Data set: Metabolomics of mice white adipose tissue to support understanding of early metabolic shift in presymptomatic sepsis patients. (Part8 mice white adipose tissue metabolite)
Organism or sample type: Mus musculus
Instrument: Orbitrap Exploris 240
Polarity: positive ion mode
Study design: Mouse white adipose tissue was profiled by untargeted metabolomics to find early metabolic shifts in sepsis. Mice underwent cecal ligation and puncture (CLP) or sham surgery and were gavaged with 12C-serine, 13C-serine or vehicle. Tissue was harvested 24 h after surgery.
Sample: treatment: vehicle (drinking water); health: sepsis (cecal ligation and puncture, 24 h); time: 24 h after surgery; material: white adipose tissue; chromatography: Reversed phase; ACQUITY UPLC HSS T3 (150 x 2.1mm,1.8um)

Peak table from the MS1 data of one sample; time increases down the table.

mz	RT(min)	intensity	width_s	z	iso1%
580.732	6.25	4.8e5	3	-	-
722.159	6.25	4.5e5	3	-	-
546.636	6.25	4.2e5	3	-	-
725.414	6.25	4.0e5	3	2	123
577.929	6.25	3.9e5	3	-	-
877.300	6.25	3.7e5	3	-	-
580.531	6.25	3.7e5	3	-	-
866.498	6.25	3.6e5	3	1	76
722.584	6.25	3.6e5	3	-	-
588.373	6.25	3.5e5	3	-	-
485.771	6.25	3.2e5	3	-	-
877.499	6.25	2.7e5	3	-	-
365.181	6.25	2.4e5	5	-	-
296.158	6.26	1.0e6	3	-	-
185.128	6.26	9.3e5	3	-	-
520.275	6.26	8.3e5	3	2	48
515.794	6.26	6.3e5	3	-	-
721.360	6.26	5.7e5	2	-	-
579.324	6.26	5.2e5	4	-	-
317.111	6.26	4.8e5	3	-	-
573.040	6.26	4.5e5	3	2	61
343.198	6.26	4.3e5	4	-	-
473.272	6.26	4.1e5	3	-	-
536.987	6.26	4.1e5	3	-	-
787.433	6.26	4.1e5	3	-	-
282.143	6.26	3.2e5	6	-	-
581.332	6.26	2.8e5	4	-	-
731.944	6.26	2.8e5	3	-	-
602.316	6.26	2.4e5	5	-	-
585.755	6.26	2.0e5	3	-	-
508.272	6.27	1.5e6	3	3	89
804.442	6.27	9.6e5	3	2	94
761.905	6.27	7.0e5	3	2	88
763.718	6.27	6.6e5	3	3	119
419.244	6.27	6.6e5	3	-	-
547.291	6.27	6.3e5	3	3	116
573.291	6.27	6.0e5	3	-	-
396.213	6.27	3.6e5	3	-	-
892.504	6.27	3.5e5	4	-	-
892.704	6.27	3.0e5	3	-	-
474.329	6.27	2.7e5	3	-	-
423.261	6.27	2.3e5	4	-	-
604.321	6.27	2.1e5	3	-	-
892.902	6.27	2.0e5	4	-	-
807.433	6.27	1.9e5	3	-	-
524.267	6.28	1.0e6	3	2	32
432.733	6.28	9.2e5	3	2	43
891.111	6.28	7.9e5	3	1	18
891.312	6.28	6.6e5	3	-	-
572.341	6.28	5.4e5	5	-	-
891.514	6.28	4.5e5	3	-	-
890.911	6.28	4.4e5	3	-	-
209.138	6.28	3.8e5	3	-	-
357.213	6.28	3.7e5	3	-	-
742.761	6.28	3.4e5	3	-	-
806.768	6.28	2.7e5	3	-	-
890.710	6.28	2.5e5	3	-	-
388.219	6.28	2.3e5	5	-	-
513.340	6.28	2.0e5	3	-	-
560.665	6.29	1.2e6	3	3	107
381.211	6.29	8.2e5	3	-	-
515.319	6.29	8.0e5	3	-	-
320.164	6.29	7.4e5	3	-	-
683.365	6.29	7.0e5	3	-	-
548.634	6.29	6.3e5	3	3	57
451.267	6.29	5.5e5	3	-	-
326.169	6.29	4.6e5	3	-	-
574.369	6.29	4.3e5	3	-	-
569.697	6.29	4.0e5	3	3	114
840.493	6.29	3.3e5	3	2	64
798.079	6.29	3.3e5	4	3	90
567.998	6.29	3.1e5	4	3	77
458.310	6.29	2.6e5	4	-	-
502.335	6.31	1.5e6	3	-	-
527.355	6.31	1.0e6	3	1	30
430.267	6.31	7.4e5	3	-	-
520.963	6.31	7.2e5	3	-	-
275.160	6.31	6.9e5	4	-	-
374.228	6.31	6.2e5	3	-	-
561.319	6.31	5.6e5	3	-	-
346.714	6.31	5.3e5	3	-	-
500.919	6.31	3.4e5	3	-	-
601.344	6.31	3.0e5	3	-	-
454.266	6.31	2.7e5	5	-	-
267.083	6.31	2.4e5	5	-	-
360.213	6.31	2.4e5	5	-	-
546.961	6.31	1.9e5	4	-	-
441.788	6.32	1.2e6	3	2	58
441.250	6.32	9.5e5	3	-	-
213.160	6.32	8.7e5	3	-	-
527.305	6.32	7.0e5	3	-	-
345.214	6.32	6.7e5	3	-	-
358.208	6.32	6.6e5	3	-	-
615.653	6.32	6.5e5	3	3	101
324.190	6.32	6.1e5	3	-	-
830.964	6.32	5.8e5	3	-	-
743.456	6.32	4.5e5	3	3	146
409.208	6.32	4.0e5	3	-	-
701.746	6.32	3.9e5	3	3	136
526.968	6.32	3.4e5	3	-	-
522.297	6.32	2.8e5	3	-	-
688.363	6.32	2.7e5	4	-	-
666.359	6.32	2.4e5	3	3	91
519.295	6.32	2.2e5	4	-	-
565.320	6.32	2.0e5	4	-	-
267.134	6.33	1.9e6	3	-	-
584.333	6.33	1.7e6	3	3	106
368.229	6.33	1.1e6	3	-	-
300.192	6.33	8.0e5	5	1	16
380.218	6.33	7.7e5	3	-	-
132.102	6.33	6.4e5	3	-	-
615.856	6.33	5.2e5	3	2	58
644.356	6.33	5.1e5	3	-	-
227.175	6.33	4.6e5	5	-	-
269.126	6.33	4.6e5	3	-	-
772.751	6.33	4.3e5	3	3	158
407.229	6.33	4.3e5	2	-	-
745.416	6.33	4.1e5	4	-	-
185.165	6.33	3.9e5	3	-	-
465.229	6.33	3.9e5	3	2	72
758.108	6.33	3.9e5	3	3	126
232.168	6.33	3.9e5	3	-	-
417.235	6.33	3.6e5	9	-	-
687.033	6.33	3.6e5	3	3	146
331.095	6.33	3.1e5	3	-	-
794.245	6.33	3.1e5	6	-	-
629.825	6.33	3.0e5	7	-	-
338.171	6.33	2.7e5	3	-	-
480.244	6.33	2.5e5	3	-	-
169.086	6.33	2.1e5	8	-	-
269.095	6.34	1.6e6	3	-	-
316.223	6.34	1.4e6	3	-	-
468.288	6.34	8.1e5	3	-	-
387.272	6.34	7.8e5	5	-	-
794.413	6.34	7.3e5	3	-	-
366.166	6.34	6.6e5	3	-	-
670.368	6.34	5.3e5	3	-	-
460.313	6.34	5.2e5	3	-	-
670.118	6.34	4.9e5	3	2	71
685.394	6.34	4.2e5	4	-	-
953.094	6.34	4.1e5	3	-	-
516.315	6.34	3.6e5	3	-	-
953.294	6.34	3.4e5	3	-	-
183.102	6.34	3.3e5	5	-	-
375.224	6.34	3.1e5	3	-	-
952.693	6.34	2.1e5	3	-	-
677.410	6.34	2.1e5	3	-	-
421.209	6.34	2.0e5	3	-	-
130.159	6.35	1.8e6	3	-	-
372.213	6.35	1.5e6	2	2	36
292.129	6.35	1.3e6	3	-	-
259.105	6.35	1.2e6	3	-	-
353.722	6.35	9.1e5	3	2	41
378.203	6.35	8.6e5	3	-	-
350.211	6.35	7.0e5	2	2	31
699.415	6.35	4.8e5	3	-	-
675.418	6.35	4.8e5	3	2	56
854.462	6.35	4.4e5	3	1	46
630.357	6.35	4.2e5	3	-	-
460.276	6.35	3.5e5	7	-	-
668.690	6.35	3.4e5	3	-	-
463.256	6.35	3.4e5	3	-	-
577.300	6.35	3.3e5	3	-	-
768.417	6.35	2.4e5	5	-	-
472.324	6.35	2.3e5	3	-	-
449.729	6.35	2.2e5	3	-	-
763.957	6.36	1.8e6	3	2	50
407.767	6.36	1.7e6	3	2	44
597.105	6.36	1.6e6	3	2	87
795.804	6.36	1.4e6	3	3	121
450.614	6.36	1.0e6	3	3	80
726.894	6.36	1.0e6	3	2	91
763.706	6.36	8.9e5	3	2	125
548.287	6.36	7.9e5	3	-	-
421.281	6.36	7.3e5	3	-	-
393.213	6.36	6.1e5	4	-	-
678.401	6.36	5.6e5	3	-	-
524.935	6.36	5.0e5	3	3	58
522.803	6.36	4.8e5	3	-	-
456.744	6.36	4.3e5	3	-	-
512.817	6.36	4.2e5	3	-	-
615.692	6.36	3.5e5	3	3	104
725.914	6.36	3.5e5	3	-	-
415.196	6.36	3.2e5	3	-	-
611.367	6.36	2.8e5	4	-	-
550.647	6.36	2.6e5	3	3	73
425.201	6.36	2.5e5	3	-	-
172.133	6.36	2.5e5	3	-	-
327.201	6.37	1.8e6	3	-	-
319.140	6.37	8.2e5	3	-	-
403.219	6.37	7.3e5	4	-	-
395.727	6.37	6.3e5	4	2	45
728.918	6.37	6.2e5	3	2	76
436.237	6.37	5.7e5	3	-	-
503.324	6.37	4.0e5	3	-	-
696.372	6.37	3.9e5	3	3	124
446.276	6.37	3.8e5	5	-	-
585.336	6.37	3.7e5	5	-	-
396.213	6.37	3.4e5	3	-	-
330.202	6.37	3.3e5	4	-	-
538.327	6.37	3.1e5	4	-	-
790.446	6.37	2.9e5	5	-	-
654.034	6.37	2.7e5	4	3	86
495.768	6.37	2.3e5	3	-	-
417.217	6.37	2.3e5	3	-	-
358.197	6.37	2.0e5	5	-	-
486.921	6.38	1.4e6	3	-	-
333.156	6.38	1.3e6	3	-	-
272.186	6.38	1.1e6	3	-	-
691.353	6.38	1.0e6	3	-	-
617.388	6.38	9.9e5	2	-	-
287.137	6.38	9.4e5	3	-	-
617.137	6.38	5.7e5	3	2	111
608.339	6.38	4.6e5	3	-	-
509.299	6.38	4.5e5	3	-	-
729.879	6.38	4.4e5	5	-	-
373.245	6.38	4.3e5	3	-	-
904.463	6.38	4.1e5	3	-	-
570.801	6.38	4.1e5	3	-	-
544.815	6.38	4.0e5	3	-	-
416.228	6.38	3.9e5	3	-	-
261.144	6.38	3.9e5	3	-	-
904.213	6.38	3.8e5	3	-	-
705.888	6.38	3.6e5	3	2	68
677.862	6.38	3.4e5	3	2	51
692.389	6.38	3.1e5	3	-	-
387.224	6.38	3.0e5	3	-	-
854.195	6.38	1.9e5	3	-	-
741.403	6.39	1.3e6	3	2	68
188.152	6.39	1.2e6	3	-	-
395.750	6.39	1.2e6	3	2	47
634.315	6.39	9.2e5	3	3	105
453.282	6.39	7.2e5	3	-	-
418.908	6.39	6.9e5	3	-	-
451.266	6.39	6.4e5	3	-	-
360.729	6.39	6.2e5	3	-	-
348.195	6.39	5.6e5	3	-	-
474.785	6.39	5.3e5	2	-	-
253.164	6.39	4.2e5	4	-	-
561.316	6.39	3.8e5	3	-	-
530.812	6.39	2.4e5	3	-	-
379.221	6.41	1.5e6	3	2	41
756.082	6.41	1.3e6	3	3	114
454.770	6.41	8.5e5	3	-	-
607.790	6.41	7.1e5	3	-	-
861.469	6.41	5.1e5	3	2	78
817.115	6.41	3.9e5	3	3	152
532.293	6.41	3.6e5	3	-	-
449.287	6.41	3.4e5	4	-	-
402.216	6.41	2.1e5	5	-	-
614.329	6.41	1.9e5	3	-	-
276.134	6.42	1.4e6	3	-	-
163.075	6.42	9.0e5	3	-	-
613.338	6.42	6.0e5	3	2	46
657.887	6.42	5.9e5	3	-	-
613.090	6.42	5.4e5	3	2	100
657.635	6.42	5.3e5	3	2	95
336.192	6.42	4.2e5	3	-	-
616.846	6.42	3.4e5	3	-	-
357.213	6.42	2.9e5	4	-	-
514.286	6.42	2.8e5	3	-	-
555.577	6.43	1.2e6	3	-	-
402.233	6.43	1.1e6	3	-	-
461.501	6.43	7.4e5	3	-	-
731.401	6.43	3.6e5	3	-	-
346.216	6.44	1.4e6	3	2	40
702.878	6.44	1.1e6	3	-	-
408.709	6.44	8.7e5	3	2	48
407.229	6.44	7.8e5	3	-	-
555.327	6.44	7.2e5	3	2	110
461.249	6.44	7.1e5	3	3	131
566.642	6.44	5.4e5	3	3	115
839.151	6.44	5.3e5	3	-	-
629.616	6.44	5.0e5	5	-	-
629.366	6.44	4.7e5	3	-	-
464.287	6.44	3.6e5	3	-	-
805.475	6.44	3.5e5	3	2	94
430.210	6.44	3.4e5	4	-	-
412.190	6.44	2.3e5	4	-	-
302.207	6.45	1.8e6	6	1	17
703.128	6.45	1.6e6	3	2	60
838.468	6.45	1.6e6	3	2	83
703.379	6.45	1.6e6	3	-	-
544.345	6.45	9.7e5	3	-	-
667.343	6.45	9.1e5	3	-	-
515.283	6.45	8.6e5	2	1	29
672.342	6.45	6.5e5	2	-	-
834.178	6.45	6.2e5	3	-	-
639.857	6.45	5.5e5	3	-	-
469.301	6.45	5.2e5	3	-	-
393.250	6.45	4.7e5	4	-	-
577.288	6.45	4.0e5	3	-	-
834.426	6.45	3.1e5	3	-	-
725.384	6.45	2.8e5	4	-	-
347.172	6.45	2.7e5	3	-	-
664.540	6.46	1.6e6	3	-	-
664.741	6.46	1.4e6	3	-	-
644.360	6.46	1.3e6	3	2	65
564.344	6.46	1.2e6	3	3	104
550.333	6.46	1.1e6	3	2	43
633.356	6.46	1.0e6	3	3	82
281.150	6.46	1.0e6	3	-	-
664.941	6.46	9.9e5	2	-	-
594.623	6.46	8.9e5	3	3	94
583.977	6.46	8.0e5	3	-	-
490.266	6.46	7.6e5	3	-	-
705.392	6.46	7.4e5	3	3	132
664.339	6.46	6.3e5	3	-	-
423.509	6.46	5.7e5	3	2	55
423.760	6.46	5.6e5	3	-	-
577.856	6.46	4.5e5	3	-	-
584.645	6.46	4.0e5	2	-	-
456.284	6.46	3.8e5	3	-	-
403.236	6.46	2.8e5	3	-	-
741.435	6.46	2.4e5	3	-	-
373.148	6.46	2.1e5	3	-	-
316.223	6.47	1.4e6	3	-	-
332.218	6.47	1.2e6	3	-	-
391.237	6.47	8.7e5	3	-	-
744.893	6.47	7.8e5	3	2	79
334.140	6.47	6.7e5	3	-	-
848.432	6.47	6.1e5	3	-	-
718.859	6.47	5.7e5	3	-	-
472.277	6.47	4.6e5	3	-	-
736.373	6.47	4.1e5	3	3	135
467.772	6.47	4.0e5	3	-	-
533.313	6.47	3.8e5	2	-	-
338.205	6.47	3.8e5	3	-	-
364.189	6.47	3.3e5	3	-	-
723.368	6.47	3.2e5	3	-	-
634.360	6.47	3.2e5	3	-	-
707.888	6.47	2.9e5	4	-	-
686.387	6.47	2.4e5	5	-	-
359.229	6.48	1.5e6	3	-	-
587.343	6.48	1.3e6	2	-	-
86.096	6.48	9.8e5	3	-	-
430.303	6.48	8.4e5	3	-	-
658.360	6.48	8.2e5	3	2	62
371.228	6.48	7.4e5	6	-	-
620.350	6.48	6.3e5	5	-	-
828.122	6.48	5.5e5	2	3	129
744.772	6.48	5.5e5	3	3	101
764.054	6.48	5.3e5	3	-	-
494.298	6.48	5.2e5	3	-	-
599.840	6.48	3.9e5	3	-	-
567.291	6.48	3.7e5	3	-	-
583.377	6.48	3.7e5	5	2	67
381.211	6.48	3.3e5	4	-	-
766.397	6.48	2.9e5	3	-	-
573.817	6.49	1.6e6	3	2	60
259.108	6.49	1.3e6	3	-	-
298.116	6.49	8.0e5	3	-	-
804.442	6.49	6.7e5	3	3	141
117.070	6.49	6.2e5	3	-	-
509.292	6.49	6.1e5	3	-	-
525.633	6.49	5.4e5	4	3	97
205.083	6.49	3.2e5	3	-	-
576.307	6.49	2.2e5	3	-	-
573.333	6.49	2.1e5	3	-	-
373.281	6.50	1.7e6	3	1	19
458.309	6.50	1.7e6	3	-	-
285.124	6.50	1.4e6	2	-	-
104.053	6.50	8.3e5	3	-	-
316.127	6.50	6.0e5	2	-	-
588.301	6.50	5.2e5	3	2	61
635.959	6.50	4.7e5	3	-	-
470.297	6.50	4.4e5	3	-	-
624.344	6.50	4.2e5	3	-	-
472.325	6.50	3.4e5	7	-	-
501.605	6.50	3.4e5	3	-	-
444.282	6.50	2.8e5	7	-	-
616.845	6.50	2.2e5	3	-	-
506.334	6.52	1.2e6	3	-	-
693.686	6.52	7.1e5	3	3	101
694.882	6.52	6.6e5	3	2	95
653.363	6.52	4.6e5	5	-	-
586.830	6.52	3.6e5	3	-	-
781.150	6.52	3.1e5	3	-	-
781.819	6.52	3.0e5	3	-	-
632.344	6.52	3.0e5	3	-	-
823.444	6.52	2.8e5	5	-	-
380.218	6.52	2.7e5	3	-	-
521.261	6.52	2.6e5	3	-	-
666.430	6.53	1.6e6	3	1	38
166.086	6.53	1.6e6	3	-	-
72.081	6.53	1.3e6	3	-	-
409.242	6.53	1.3e6	3	-	-
584.310	6.53	1.2e6	3	2	67
657.677	6.53	1.1e6	3	3	129
636.358	6.53	1.0e6	3	3	117
309.145	6.53	9.4e5	3	-	-
493.761	6.53	8.7e5	3	-	-
446.259	6.53	7.0e5	3	-	-
625.335	6.53	6.4e5	3	2	96
625.586	6.53	6.2e5	3	-	-
722.900	6.53	6.1e5	3	2	79
320.124	6.53	6.0e5	3	-	-
563.986	6.53	4.6e5	2	3	111
130.086	6.53	3.6e5	3	-	-
185.128	6.53	2.5e5	4	-	-
